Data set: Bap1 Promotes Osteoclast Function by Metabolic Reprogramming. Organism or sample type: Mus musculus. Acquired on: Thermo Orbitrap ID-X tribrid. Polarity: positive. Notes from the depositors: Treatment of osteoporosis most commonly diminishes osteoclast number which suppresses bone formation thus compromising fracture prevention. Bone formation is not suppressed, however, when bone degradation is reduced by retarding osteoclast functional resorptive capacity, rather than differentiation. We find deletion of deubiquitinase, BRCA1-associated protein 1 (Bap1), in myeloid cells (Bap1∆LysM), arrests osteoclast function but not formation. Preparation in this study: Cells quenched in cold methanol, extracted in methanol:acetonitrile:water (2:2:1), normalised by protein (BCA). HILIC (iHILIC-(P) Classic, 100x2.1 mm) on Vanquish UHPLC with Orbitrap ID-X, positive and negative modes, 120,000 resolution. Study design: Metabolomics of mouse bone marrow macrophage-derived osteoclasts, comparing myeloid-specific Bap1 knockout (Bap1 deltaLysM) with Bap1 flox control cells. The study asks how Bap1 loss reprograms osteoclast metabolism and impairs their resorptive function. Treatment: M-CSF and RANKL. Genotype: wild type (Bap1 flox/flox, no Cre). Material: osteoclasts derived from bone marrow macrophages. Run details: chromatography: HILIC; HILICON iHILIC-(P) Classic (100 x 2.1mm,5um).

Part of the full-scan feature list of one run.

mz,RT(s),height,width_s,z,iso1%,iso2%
302.855,697,7.2e3,10,-,-,-
324.866,697,5.7e3,8,-,-,-
568.809,697,5.1e3,8,-,-,-
682.773,697,4.9e3,8,-,-,-
87.055,697,4.1e3,65,-,-,-
135.055,697,3.5e3,17,-,-,-
106.086,697,3.5e3,15,-,-,-
234.917,699,9.0e4,10,-,-,-
168.945,701,1.4e5,18,-,-,-
198.953,701,9.8e4,11,-,-,-
90.091,701,4.1e4,63,-,-,-
144.984,701,8.1e3,12,-,-,-
644.793,701,5.9e3,8,-,-,-
257.948,701,4.7e3,14,-,-,-
281.948,701,3.5e3,16,-,-,-
126.077,703,8.9e3,73,-,-,-
494.864,703,5.9e3,11,-,-,-
186.944,703,4.0e3,11,-,-,-
242.917,705,1.6e5,24,-,-,-
264.899,705,1.2e5,22,-,-,-
348.881,705,1.1e4,20,-,-,-
684.811,705,9.5e3,11,-,-,-
578.846,705,7.9e3,13,-,-,-
358.881,705,6.0e3,13,-,-,-
326.874,707,3.5e4,18,-,-,-
476.828,707,8.7e3,20,-,-,-
128.942,707,8.2e3,14,-,-,-
432.864,707,5.7e3,17,-,-,-
654.830,709,1.3e5,9,1,10,4
128.956,709,1.2e5,12,-,-,-
286.881,709,7.7e4,20,-,-,-
800.812,709,5.3e4,11,-,-,-
738.812,709,4.3e4,11,-,-,-
422.885,709,3.1e4,10,-,-,-
234.925,709,2.7e4,10,-,-,-
128.959,709,2.6e4,16,-,-,-
778.830,709,2.5e4,9,-,-,-
274.919,709,2.4e4,9,-,-,-
760.794,709,2.3e4,7,-,-,-
168.950,709,1.7e4,14,-,-,-
538.828,709,1.4e4,15,-,-,-
968.777,709,1.2e4,7,-,-,-
516.846,709,1.1e4,15,-,-,-
340.894,709,1.0e4,5,-,-,-
696.820,709,9.7e3,5,-,-,-
727.821,709,9.0e3,5,-,-,-
720.777,709,7.9e3,11,-,-,-
280.914,709,7.5e3,16,-,-,-
508.847,710,1.7e5,9,1,5,-
592.829,710,1.4e5,9,-,-,-
548.865,710,1.2e5,9,-,-,-
530.829,710,1.1e5,9,-,-,-
632.848,710,1.1e5,9,1,9,7
486.839,710,1.1e5,9,-,-,-
676.811,710,9.6e4,9,-,-,-
464.883,710,9.4e4,10,-,-,-
716.830,710,9.0e4,11,1,11,-
614.811,710,8.4e4,9,-,-,-
526.883,710,8.3e4,12,1,9,-
252.928,710,7.4e4,10,-,-,-
316.921,710,6.3e4,10,-,-,-
552.811,710,6.1e4,11,-,-,-
358.893,710,5.0e4,10,-,-,-
698.793,710,4.8e4,11,-,-,-
250.949,710,4.8e4,9,-,-,-
160.901,710,4.8e4,5,-,-,-
694.848,710,4.5e4,9,-,-,-
296.918,710,4.4e4,14,-,-,-
173.478,710,4.0e4,14,-,-,-
356.913,710,3.4e4,9,-,-,-
822.794,710,3.4e4,9,-,-,-
610.865,710,2.8e4,11,-,-,-
636.793,710,2.8e4,7,-,-,-
884.794,710,2.4e4,11,-,-,-
370.863,710,2.3e4,18,-,-,-
84.911,710,2.3e4,14,-,-,-
104.992,710,2.3e4,18,-,-,-
782.775,710,2.0e4,9,-,-,-
454.846,710,1.8e4,13,-,-,-
906.775,710,1.7e4,7,-,-,-
392.845,710,1.6e4,18,-,-,-
400.903,710,1.5e4,9,-,-,-
314.903,710,1.4e4,11,-,-,-
581.838,710,1.3e4,7,-,-,-
302.905,710,1.2e4,9,-,-,-
68.727,710,9.4e3,9,-,-,-
68.728,710,8.0e3,9,-,-,-
292.908,710,6.6e3,9,-,-,-
524.821,712,9.7e4,9,-,-,-
670.803,712,7.7e4,9,-,-,-
608.803,712,6.6e4,9,-,-,-
546.802,712,5.1e4,9,-,-,-
630.785,712,4.5e4,9,-,-,-
502.813,712,4.3e4,7,-,-,-
754.786,712,3.0e4,7,-,-,-
568.784,712,2.6e4,9,-,-,-
626.840,712,1.6e4,7,-,-,-
212.936,712,1.5e4,10,-,-,-
900.766,712,1.4e4,7,-,-,-
438.859,712,1.2e4,12,-,-,-
462.878,712,1.1e4,11,-,-,-
274.936,712,1.1e4,9,-,-,-
86.909,712,7.6e3,21,-,-,-
685.829,712,6.8e3,13,-,-,-
440.838,714,1.6e5,10,1,6,-
418.856,714,1.5e5,10,-,-,-
462.820,714,1.3e5,10,-,-,-
502.839,714,1.1e5,10,-,-,-
586.821,714,6.8e4,10,-,-,-
480.857,714,5.9e4,9,-,-,-
94.929,714,5.8e4,9,-,-,-
564.839,714,5.5e4,10,-,-,-
648.821,714,5.3e4,10,-,-,-
542.857,714,5.0e4,10,-,-,-
173.479,714,4.9e4,17,-,-,-
732.804,714,4.7e4,9,-,-,-
692.785,714,4.3e4,9,-,-,-
816.785,714,2.5e4,9,-,-,-
710.821,714,1.8e4,10,-,-,-
646.758,714,1.8e4,9,-,-,-
518.787,714,1.6e4,12,-,-,-
336.872,714,1.3e4,9,-,-,-
266.923,714,1.1e4,14,-,-,-
334.874,716,1.7e5,10,-,-,-
478.794,716,9.0e4,9,-,-,-
224.912,716,7.6e4,12,-,-,-
518.813,716,6.5e4,10,-,-,-
540.795,716,5.8e4,9,-,-,-
496.831,716,5.3e4,10,-,-,-
268.902,716,5.0e4,12,-,-,-
664.795,716,5.0e4,9,-,-,-
580.813,716,4.8e4,10,-,-,-
602.795,716,4.7e4,9,-,-,-
686.777,716,4.3e4,10,-,-,-
624.777,716,4.1e4,9,-,-,-
144.932,716,2.9e4,12,-,-,-
748.777,716,2.7e4,9,-,-,-
708.759,716,2.6e4,7,-,-,-
332.895,716,2.6e4,10,-,-,-
414.820,716,2.2e4,10,-,-,-
144.933,716,2.0e4,7,-,-,-
312.892,716,1.9e4,10,-,-,-
726.796,716,1.8e4,10,-,-,-
562.776,716,1.8e4,10,-,-,-
352.846,716,1.7e4,14,-,-,-
770.760,716,1.4e4,7,-,-,-
584.759,716,1.4e4,7,-,-,-
372.887,716,7.9e3,9,-,-,-
666.793,716,6.0e3,9,-,-,-
412.822,717,1.6e5,10,-,-,-
350.848,717,1.2e5,12,-,-,-
456.812,717,9.9e4,10,-,-,-
434.830,717,9.3e4,12,-,-,-
558.831,717,3.4e4,12,-,-,-
144.931,717,3.3e4,18,-,-,-
302.855,717,2.6e4,20,-,-,-
702.751,717,2.6e4,9,-,-,-
764.751,717,2.2e4,7,-,-,-
640.751,717,2.1e4,11,-,-,-
724.733,717,2.0e4,7,-,-,-
348.869,717,1.9e4,9,-,-,-
480.792,717,1.4e4,10,-,-,-
436.828,717,1.3e4,12,-,-,-
578.750,717,1.2e4,11,-,-,-
458.810,717,1.1e4,11,-,-,-
282.897,717,9.3e3,12,-,-,-
678.707,717,8.7e3,9,-,-,-
576.803,717,8.6e3,11,-,-,-
742.770,717,7.2e3,12,-,-,-
366.822,719,8.2e4,13,-,-,-
428.796,719,8.2e4,11,-,-,-
472.786,719,7.0e4,11,-,-,-
450.804,719,6.7e4,11,-,-,-
494.768,719,5.3e4,11,-,-,-
157.170,719,4.6e4,48,-,-,-
258.891,719,4.6e4,41,-,-,-
280.873,719,4.1e4,20,-,-,-
596.787,719,4.0e4,12,-,-,-
618.769,719,3.8e4,11,-,-,-
145.931,719,3.7e4,16,-,-,-
534.786,719,3.7e4,12,-,-,-
80.954,719,3.6e4,16,-,-,-
144.924,719,3.4e4,12,-,-,-
444.770,719,3.4e4,13,-,-,-
512.805,719,3.4e4,11,-,-,-
680.769,719,3.3e4,11,-,-,-
574.805,719,3.2e4,12,-,-,-
160.898,719,3.1e4,9,-,-,-
510.742,719,2.9e4,11,-,-,-
556.768,719,2.7e4,11,-,-,-
146.932,719,2.4e4,12,-,-,-
550.760,719,2.4e4,13,-,-,-
612.761,719,2.3e4,13,-,-,-
656.725,719,2.1e4,9,-,-,-
318.829,719,2.0e4,34,-,-,-
718.725,719,2.0e4,11,-,-,-
696.743,719,1.9e4,11,-,-,-
412.848,719,1.8e4,12,-,-,-
430.794,719,1.6e4,11,-,-,-
452.802,719,1.6e4,9,-,-,-
740.708,719,1.6e4,7,-,-,-
780.725,719,1.6e4,7,-,-,-
368.820,719,1.6e4,13,-,-,-
240.886,719,1.5e4,13,-,-,-
474.784,719,1.5e4,7,-,-,-
328.866,719,1.4e4,14,-,-,-
284.876,719,1.4e4,11,-,-,-
662.733,719,1.2e4,9,-,-,-
734.699,719,1.1e4,11,-,-,-
512.740,719,1.0e4,7,-,-,-
802.707,719,9.5e3,9,-,-,-
496.766,719,9.2e3,9,-,-,-
454.833,719,9.2e3,14,-,-,-
326.828,719,8.7e3,7,-,-,-
672.699,719,6.7e3,15,-,-,-
298.870,719,3.9e3,13,-,-,-
338.806,721,1.2e5,13,-,-,-
404.778,721,8.0e4,11,-,-,-
96.928,721,5.7e4,16,-,-,-
390.802,721,4.3e4,12,-,-,-
466.778,721,3.6e4,13,-,-,-
218.866,721,3.5e4,14,-,-,-
340.804,721,3.4e4,13,-,-,-
488.760,721,3.4e4,11,-,-,-
634.743,721,2.6e4,11,-,-,-
406.776,721,2.4e4,9,-,-,-
528.778,721,1.9e4,13,-,-,-
164.898,721,1.8e4,11,-,-,-
572.742,721,1.7e4,9,-,-,-
314.788,721,1.6e4,11,-,-,-
590.779,721,1.6e4,11,-,-,-
482.752,721,1.6e4,9,-,-,-
144.932,721,1.5e4,13,-,-,-
428.822,721,1.4e4,13,-,-,-
650.716,721,1.3e4,11,-,-,-
384.794,721,1.3e4,11,-,-,-
504.734,721,1.3e4,11,-,-,-
594.724,721,1.3e4,11,-,-,-
468.776,721,1.2e4,11,-,-,-
712.717,721,1.1e4,11,-,-,-
180.872,721,1.1e4,15,-,-,-
536.784,721,1.0e4,9,-,-,-
358.821,721,9.9e3,14,-,-,-
490.758,721,9.5e3,11,-,-,-
460.744,721,9.5e3,11,-,-,-
588.716,721,9.5e3,7,-,-,-
176.871,721,9.3e3,11,-,-,-
614.760,721,8.6e3,7,-,-,-
356.778,721,8.2e3,11,-,-,-
796.700,721,8.1e3,11,-,-,-
162.128,721,6.2e3,14,-,-,-
402.811,721,5.9e3,9,-,-,-
342.802,721,4.8e3,9,-,-,-
216.868,723,1.5e5,14,-,-,-
298.814,723,1.4e5,13,-,-,-
420.752,723,1.8e4,11,-,-,-
334.803,723,1.1e4,28,-,-,-
398.770,723,9.8e3,13,-,-,-
526.716,723,9.0e3,17,-,-,-
344.840,723,7.5e3,11,-,-,-
446.769,723,7.3e3,14,-,-,-
374.795,723,6.6e3,28,-,-,-
400.768,723,5.5e3,13,-,-,-
176.971,724,6.9e4,11,-,-,-
382.796,724,5.0e4,14,-,-,-
300.812,724,4.5e4,13,-,-,-
274.865,724,4.0e4,26,-,-,-
296.847,724,3.8e4,30,-,-,-
160.905,724,2.5e4,14,-,-,-
354.780,724,2.0e4,13,-,-,-
94.930,724,1.8e4,13,-,-,-
232.842,724,1.5e4,13,-,-,-
312.821,724,1.5e4,26,-,-,-
628.735,724,1.3e4,13,-,-,-
444.796,724,1.1e4,13,-,-,-
606.753,724,7.9e3,9,-,-,-
243.218,724,6.7e3,52,-,-,-
380.829,724,6.1e3,21,-,-,-
298.845,724,6.1e3,18,-,-,-
236.909,726,5.0e4,28,-,-,-
74.096,726,2.9e4,94,-,-,-
146.980,728,1.3e5,8,-,-,-
146.165,728,7.4e4,23,-,-,-
290.839,728,8.4e3,21,-,-,-
238.907,728,5.1e3,21,-,-,-
250.051,730,9.7e3,24,-,-,-
252.883,732,2.7e4,23,-,-,-
132.077,732,1.2e4,15,-,-,-
91.029,734,2.5e4,120,-,-,-
214.927,734,5.0e3,21,-,-,-
116.090,734,4.4e3,128,-,-,-
146.118,734,4.3e3,29,-,-,-
162.112,734,3.7e3,13,-,-,-
146.165,736,9.3e4,10,-,-,-
93.045,736,8.9e3,90,-,-,-
254.881,736,4.6e3,15,-,-,-
160.087,736,4.3e3,70,-,-,-
150.055,736,4.0e3,14,-,-,-
168.102,736,3.6e3,19,-,-,-
146.980,738,1.7e5,46,-,-,-
92.037,738,1.4e5,14,-,-,-
114.066,738,6.5e4,19,-,-,-
102.128,738,6.2e4,25,-,-,-
106.053,738,5.0e3,55,-,-,-
350.777,738,4.4e3,15,-,-,-
421.173,738,4.3e3,14,-,-,-
390.769,738,3.5e3,15,-,-,-
146.165,740,8.5e4,27,1,7,-
129.139,740,1.2e4,39,-,-,-
415.212,740,5.4e3,33,-,-,-
269.211,740,5.2e3,14,-,-,-
450.829,740,5.2e3,19,-,-,-
114.103,740,4.9e3,96,-,-,-
94.065,740,4.3e3,23,-,-,-
140.071,740,3.8e3,15,-,-,-
172.133,740,3.6e3,14,-,-,-
112.112,742,1.6e4,36,-,-,-
116.143,742,9.5e3,140,-,-,-
158.165,742,8.0e3,40,-,-,-
218.186,742,7.5e3,29,-,-,-
494.793,743,5.7e3,17,-,-,-
181.097,743,3.9e3,31,-,-,-
99.067,743,3.6e3,27,-,-,-
456.837,745,1.1e4,27,-,-,-
111.080,745,5.1e3,15,-,-,-
174.160,745,4.4e3,38,-,-,-
179.093,747,3.9e3,33,-,-,-
198.953,749,6.9e4,8,-,-,-
478.819,749,9.5e3,19,-,-,-
472.811,749,5.4e3,21,-,-,-
154.086,749,4.3e3,29,-,-,-
92.037,751,1.4e5,14,-,-,-
115.087,751,7.6e4,66,-,-,-
136.062,751,6.4e4,8,-,-,-
171.113,751,5.7e4,15,-,-,-
233.915,751,2.6e4,112,-,-,-
412.873,751,7.6e3,60,-,-,-
132.056,751,6.0e3,29,-,-,-
386.837,751,3.5e3,21,-,-,-
434.855,753,1.4e4,54,-,-,-
462.845,753,1.3e4,77,-,-,-
326.874,753,8.0e3,19,-,-,-
484.827,753,5.9e3,25,-,-,-
340.882,753,5.4e3,25,-,-,-
119.086,753,3.9e3,52,-,-,-
546.827,753,3.8e3,21,-,-,-
562.802,753,3.7e3,37,-,-,-
124.084,753,3.7e3,70,-,-,-
143.118,753,3.5e3,15,-,-,-
358.850,753,3.5e3,35,-,-,-
128.954,755,1.1e5,15,-,-,-
104.107,755,3.9e4,8,-,-,-
176.969,755,1.6e4,27,-,-,-
274.910,755,1.1e4,29,-,-,-
274.274,755,6.3e3,52,-,-,-
500.801,755,4.4e3,25,-,-,-
610.819,755,3.5e3,21,-,-,-
102.128,757,5.8e4,29,-,-,-
264.899,757,4.3e4,79,-,-,-
286.881,757,2.1e4,43,-,-,-
122.095,757,2.1e4,19,-,-,-
136.112,757,4.6e3,122,-,-,-
370.863,757,4.0e3,37,-,-,-
283.175,757,3.7e3,39,-,-,-
135.092,757,3.5e3,114,-,-,-
440.863,759,2.3e4,105,-,-,-
262.238,759,4.7e3,106,-,-,-
144.102,759,3.9e3,65,-,-,-
199.152,759,3.6e3,27,-,-,-
198.953,763,7.6e4,25,-,-,-
230.140,765,5.7e3,85,-,-,-
239.164,765,4.1e3,41,-,-,-
658.783,765,3.5e3,62,-,-,-
92.037,767,1.0e5,17,-,-,-
103.131,767,4.8e3,128,-,-,-
88.112,769,3.4e4,16,-,-,-
680.765,769,4.2e3,14,-,-,-
324.866,769,4.1e3,46,-,-,-
128.954,771,7.1e4,19,-,-,-
188.176,771,5.4e4,25,-,-,-
228.196,771,1.7e4,116,-,-,-
616.827,771,9.5e3,107,-,-,-
111.080,771,7.1e3,27,-,-,-
342.876,771,4.4e3,95,-,-,-
257.933,778,4.3e3,58,-,-,-
172.133,778,3.9e3,99,-,-,-
150.066,778,3.7e3,97,-,-,-
146.980,780,1.5e5,37,-,-,-
90.091,780,3.4e4,33,-,-,-
162.009,780,7.5e3,105,-,-,-
150.103,780,4.1e3,50,-,-,-
726.846,780,4.1e3,41,-,-,-
111.080,782,5.6e3,15,-,-,-
125.096,782,3.8e3,112,-,-,-
155.107,782,3.7e3,151,-,-,-
162.113,782,3.5e3,25,-,-,-
92.037,784,1.0e5,54,-,-,-
129.077,784,9.5e3,126,-,-,-
97.065,784,7.9e3,76,-,-,-
188.070,784,5.6e3,123,-,-,-
